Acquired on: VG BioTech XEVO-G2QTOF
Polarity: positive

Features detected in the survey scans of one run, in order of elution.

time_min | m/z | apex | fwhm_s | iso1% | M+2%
5.50 | 551.218 | 3.5e2 | 2 | - | -
5.50 | 435.253 | 7.0e2 | 3 | - | -
5.50 | 548.203 | 3.2e2 | 3 | - | -
5.51 | 534.232 | 3.1e2 | 1 | - | -
5.51 | 365.137 | 4.0e2 | 1 | - | -
5.52 | 561.302 | 3.9e2 | 1 | - | -
5.52 | 593.290 | 4.4e2 | 1 | - | -
5.52 | 453.253 | 3.2e2 | 1 | - | -
5.53 | 551.238 | 4.2e2 | 1 | - | -
5.53 | 503.257 | 3.0e2 | 1 | - | -
5.53 | 592.308 | 4.1e2 | 1 | - | -
5.54 | 556.262 | 4.1e2 | 1 | - | -
5.54 | 575.295 | 3.7e2 | 2 | - | -
5.55 | 533.229 | 4.1e2 | 1 | - | -
5.55 | 433.325 | 3.0e2 | 1 | - | -
5.56 | 1121.533 | 4.9e2 | 1 | - | -
5.56 | 451.250 | 3.7e2 | 2 | - | -
5.56 | 646.290 | 3.6e2 | 2 | - | -
5.56 | 778.363 | 6.1e2 | 2 | 35 | 15
5.56 | 525.273 | 3.2e2 | 2 | - | -
5.56 | 1086.488 | 3.1e2 | 1 | - | -
5.56 | 469.255 | 3.5e2 | 1 | - | -
5.56 | 1183.433 | 5.9e2 | 0 | 78 | -
5.56 | 1165.426 | 5.4e2 | 1 | - | -
5.56 | 299.163 | 4.9e2 | 1 | - | -
5.56 | 505.275 | 3.5e2 | 1 | - | -
5.57 | 1122.485 | 5.8e2 | 1 | - | -
5.57 | 1086.468 | 4.8e2 | 1 | 62 | -
5.57 | 529.186 | 3.5e2 | 1 | - | -
5.57 | 1185.455 | 4.2e2 | 1 | - | -
5.57 | 1104.480 | 4.4e2 | 1 | - | -
5.57 | 1183.447 | 6.6e2 | 1 | - | -
5.57 | 1123.503 | 6.5e2 | 1 | - | -
5.57 | 151.076 | 4.5e2 | 2 | - | -
5.57 | 124.083 | 4.4e2 | 3 | - | -
5.57 | 158.963 | 3.7e2 | 1 | - | -
5.58 | 586.243 | 3.3e2 | 1 | - | -
5.58 | 281.156 | 3.0e2 | 1 | - | -
5.58 | 1165.420 | 7.7e2 | 0 | 68 | -
5.58 | 487.255 | 4.8e2 | 1 | - | -
5.58 | 628.275 | 4.5e2 | 1 | - | -
5.58 | 1104.492 | 7.1e2 | 2 | - | -
5.58 | 431.221 | 6.0e2 | 1 | - | -
5.58 | 1165.454 | 6.2e2 | 1 | - | -
5.58 | 567.217 | 5.0e2 | 2 | - | -
5.58 | 1184.468 | 3.7e2 | 2 | - | -
5.58 | 487.274 | 2.9e2 | 1 | - | -
5.58 | 299.166 | 5.9e2 | 2 | - | -
5.58 | 640.187 | 3.3e2 | 1 | - | -
5.59 | 618.259 | 7.1e2 | 3 | - | -
5.59 | 548.195 | 4.0e2 | 0 | - | -
5.59 | 549.210 | 3.6e2 | 1 | - | -
5.59 | 1122.530 | 6.8e2 | 1 | 29 | -
5.59 | 1201.957 | 3.1e2 | 2 | - | -
5.59 | 586.232 | 4.8e2 | 1 | - | -
5.59 | 450.236 | 4.6e2 | 2 | 49 | -
5.59 | 646.304 | 3.2e2 | 2 | - | -
5.59 | 469.261 | 3.0e2 | 1 | 40 | -
5.60 | 1165.436 | 6.2e2 | 1 | - | -
5.60 | 151.075 | 4.2e2 | 2 | - | -
5.60 | 109.065 | 3.1e2 | 1 | - | -
5.60 | 107.086 | 4.4e2 | 3 | - | -
5.60 | 431.222 | 5.7e2 | 2 | - | -
5.60 | 317.174 | 5.5e2 | 3 | - | -
5.60 | 646.278 | 3.6e2 | 1 | - | -
5.60 | 1122.485 | 6.7e2 | 1 | 50 | -
5.60 | 548.202 | 3.8e2 | 1 | - | -
5.60 | 281.159 | 3.3e2 | 1 | - | -
5.61 | 450.234 | 3.9e2 | 1 | 38 | -
5.61 | 639.180 | 5.3e2 | 1 | 35 | -
5.61 | 1103.458 | 3.2e2 | 1 | - | -
5.61 | 1183.461 | 3.5e2 | 1 | 42 | -
5.62 | 574.294 | 5.4e2 | 1 | - | -
5.62 | 639.191 | 4.8e2 | 2 | - | -
5.62 | 618.250 | 3.9e2 | 1 | 55 | -
5.62 | 739.213 | 3.5e2 | 1 | - | -
5.62 | 585.243 | 6.5e2 | 1 | - | -
5.62 | 585.209 | 4.5e2 | 1 | - | -
5.63 | 504.260 | 6.5e2 | 1 | 24 | -
5.63 | 618.259 | 5.1e2 | 1 | - | -
5.63 | 574.285 | 7.6e2 | 2 | 40 | -
5.63 | 1203.482 | 3.3e2 | 1 | - | -
5.63 | 158.962 | 7.7e2 | 1 | - | -
5.63 | 1202.435 | 5.0e2 | 1 | - | -
5.63 | 467.236 | 5.0e2 | 2 | - | -
5.64 | 595.224 | 5.1e2 | 1 | - | -
5.64 | 139.111 | 3.0e2 | 2 | - | -
5.64 | 596.248 | 3.3e2 | 2 | - | -
5.64 | 594.250 | 3.1e2 | 1 | - | -
5.64 | 423.286 | 2.9e2 | 1 | - | -
5.65 | 594.302 | 4.3e2 | 1 | - | -
5.65 | 565.221 | 4.0e2 | 1 | - | -
5.65 | 595.237 | 7.8e2 | 2 | - | -
5.66 | 574.301 | 3.1e2 | 1 | - | -
5.66 | 722.339 | 5.6e2 | 2 | - | -
5.66 | 576.296 | 5.6e2 | 2 | 40 | -
5.66 | 406.199 | 4.7e2 | 1 | - | -
5.67 | 406.209 | 4.1e2 | 2 | - | -
5.67 | 188.201 | 3.7e2 | 2 | - | -
5.67 | 722.346 | 4.7e2 | 2 | 30 | -
5.68 | 186.958 | 3.1e2 | 0 | - | -
5.68 | 169.976 | 3.8e2 | 2 | - | -
5.69 | 548.322 | 4.9e2 | 1 | - | -
5.70 | 521.285 | 2.9e2 | 0 | - | -
5.70 | 299.165 | 3.3e2 | 2 | - | -
5.70 | 520.289 | 8.1e2 | 3 | - | -
5.70 | 594.307 | 6.8e2 | 1 | - | -
5.70 | 583.229 | 4.4e2 | 1 | - | -
5.70 | 546.304 | 3.5e2 | 3 | - | -
5.70 | 548.311 | 5.2e2 | 1 | - | -
5.70 | 325.114 | 4.6e2 | 4 | - | -
5.70 | 415.324 | 4.2e2 | 1 | - | -
5.70 | 541.216 | 3.3e2 | 1 | - | -
5.71 | 486.259 | 5.2e2 | 2 | - | -
5.71 | 112.020 | 4.2e2 | 1 | - | -
5.71 | 595.382 | 7.2e2 | 3 | - | -
5.71 | 549.327 | 2.9e2 | 3 | - | -
5.71 | 415.315 | 4.6e2 | 1 | - | -
5.71 | 535.240 | 3.3e2 | 2 | - | -
5.71 | 548.325 | 6.1e2 | 3 | - | -
5.71 | 535.249 | 3.5e2 | 2 | - | -
5.71 | 521.296 | 3.3e2 | 2 | - | -
5.71 | 423.291 | 3.9e2 | 2 | - | -
5.71 | 365.141 | 3.7e2 | 1 | - | -
5.71 | 186.956 | 3.1e2 | 3 | - | -
5.71 | 1005.537 | 3.1e2 | 3 | - | -
5.72 | 139.111 | 4.0e2 | 1 | - | -
5.72 | 784.411 | 3.1e2 | 3 | 41 | -
5.72 | 169.975 | 3.1e2 | 3 | - | -
5.75 | 549.216 | 3.6e2 | 2 | - | -
5.75 | 433.232 | 3.5e2 | 4 | - | -
5.75 | 451.246 | 6.3e2 | 3 | - | -
5.75 | 128.950 | 3.0e2 | 3 | - | -
5.75 | 623.189 | 3.0e2 | 3 | - | -
5.75 | 169.978 | 3.9e2 | 4 | - | -
5.75 | 576.296 | 3.6e2 | 2 | - | -
5.75 | 531.205 | 3.3e2 | 2 | - | -
5.76 | 433.239 | 5.3e2 | 1 | - | -
5.76 | 568.223 | 4.5e2 | 1 | - | -
5.77 | 470.261 | 4.3e2 | 4 | - | -
5.77 | 590.280 | 3.3e2 | 1 | - | -
5.77 | 470.256 | 3.2e2 | 1 | - | -
5.79 | 567.237 | 5.7e2 | 1 | 49 | 19
5.79 | 169.976 | 4.0e2 | 1 | - | -
5.80 | 130.965 | 3.3e2 | 2 | - | -
5.80 | 551.237 | 3.0e2 | 1 | 50 | -
5.80 | 439.285 | 3.3e2 | 1 | - | -
5.80 | 112.017 | 6.2e2 | 8 | - | -
5.80 | 609.163 | 3.1e2 | 1 | - | -
5.81 | 110.019 | 5.1e2 | 1 | - | -
5.82 | 171.099 | 3.4e2 | 1 | - | -
5.82 | 487.275 | 7.4e2 | 1 | - | -
5.82 | 533.221 | 5.5e2 | 2 | - | -
5.82 | 433.229 | 4.6e2 | 1 | - | -
5.82 | 319.192 | 3.1e2 | 1 | - | -
5.83 | 602.259 | 6.2e2 | 1 | - | -
5.83 | 126.098 | 2.9e2 | 1 | - | -
5.83 | 570.220 | 3.5e2 | 1 | - | -
5.83 | 301.178 | 3.3e2 | 1 | - | -
5.83 | 1151.432 | 6.7e2 | 0 | - | -
5.83 | 1152.472 | 5.2e2 | 1 | - | -
5.83 | 630.306 | 3.3e2 | 1 | - | -
5.83 | 319.189 | 5.5e2 | 1 | - | -
5.84 | 533.200 | 4.7e2 | 1 | - | -
5.84 | 550.202 | 2.9e2 | 1 | - | -
5.84 | 630.291 | 5.9e2 | 1 | - | -
5.84 | 171.094 | 4.8e2 | 1 | - | -
5.84 | 1091.531 | 7.8e2 | 1 | - | -
5.84 | 1116.439 | 3.5e2 | 0 | - | -
5.84 | 514.322 | 3.1e2 | 1 | - | -
5.84 | 937.489 | 3.1e2 | 1 | - | -
5.85 | 603.270 | 3.7e2 | 2 | - | -
5.85 | 551.228 | 4.1e2 | 1 | - | -
5.85 | 488.270 | 7.9e2 | 1 | 29 | -
5.85 | 1017.464 | 7.9e2 | 1 | - | -
5.85 | 937.514 | 4.5e2 | 1 | - | -
5.85 | 999.453 | 3.1e2 | 1 | - | -
5.85 | 434.243 | 5.8e2 | 1 | - | -
5.85 | 567.170 | 3.4e2 | 2 | - | -
5.85 | 1153.470 | 7.9e2 | 1 | - | -
5.85 | 126.099 | 7.5e2 | 4 | - | -
5.85 | 1037.486 | 5.5e2 | 2 | - | -
5.85 | 171.089 | 4.7e2 | 3 | - | -
5.85 | 999.437 | 2.9e2 | 1 | - | -
5.85 | 124.084 | 8.0e2 | 4 | - | -
5.85 | 1115.423 | 6.0e2 | 3 | 46 | -
5.85 | 630.300 | 5.9e2 | 1 | - | -
5.85 | 471.255 | 4.1e2 | 1 | - | -
5.85 | 1056.497 | 2.9e2 | 1 | - | -
5.86 | 955.514 | 3.3e2 | 2 | - | -
5.86 | 1117.443 | 3.3e2 | 0 | - | -
5.86 | 383.141 | 3.2e2 | 2 | - | -
5.86 | 1115.464 | 3.0e2 | 1 | - | -
5.86 | 382.141 | 7.5e2 | 2 | - | -
5.86 | 938.505 | 3.6e2 | 2 | - | -
5.86 | 1000.468 | 3.2e2 | 1 | - | -
5.86 | 1462.096 | 3.1e2 | 1 | - | -
5.86 | 434.231 | 5.4e2 | 1 | - | -
5.86 | 1169.970 | 5.4e2 | 1 | - | -
5.86 | 612.277 | 4.2e2 | 2 | 52 | -
